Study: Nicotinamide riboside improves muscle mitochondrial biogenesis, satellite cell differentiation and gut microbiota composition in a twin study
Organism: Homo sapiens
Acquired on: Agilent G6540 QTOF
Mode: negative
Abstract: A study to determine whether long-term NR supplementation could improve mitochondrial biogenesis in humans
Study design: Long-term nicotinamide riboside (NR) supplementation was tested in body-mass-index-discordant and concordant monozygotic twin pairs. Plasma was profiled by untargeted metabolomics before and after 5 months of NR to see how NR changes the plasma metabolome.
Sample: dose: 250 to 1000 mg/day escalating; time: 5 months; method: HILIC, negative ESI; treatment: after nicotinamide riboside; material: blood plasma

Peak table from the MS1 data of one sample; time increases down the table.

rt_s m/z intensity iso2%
339 599.001 8.0e2 -
340 356.997 9.4e2 -
340 734.999 8.5e2 -
341 402.995 8.9e2 -
341 465.001 8.7e2 -
341 562.998 8.2e2 -
341 505.003 8.0e2 -
341 482.995 8.3e2 -
341 601.002 8.1e2 -
342 484.989 9.5e2 -
342 689.002 7.9e2 -
343 374.990 1.1e3 -
343 661.001 8.9e2 -
343 394.992 8.6e2 -
343 606.993 8.3e2 -
343 528.993 8.3e2 -
343 250.994 7.9e2 -
344 691.012 8.7e2 -
344 627.001 8.3e2 -
344 316.991 7.8e2 -
344 383.002 8.6e2 -
344 464.997 8.2e2 -
344 831.002 8.1e2 -
344 398.999 8.0e2 -
344 451.000 8.0e2 -
344 543.009 7.9e2 -
345 604.996 1.0e3 -
345 354.997 8.4e2 -
345 438.993 8.2e2 -
345 518.988 8.2e2 -
345 460.996 8.1e2 -
345 452.995 7.9e2 -
346 372.996 8.7e2 -
346 592.993 8.6e2 -
346 454.995 8.0e2 -
346 230.987 7.8e2 -
346 569.000 7.8e2 -
346 268.987 8.2e2 -
347 314.991 1.2e3 -
347 512.998 1.0e3 -
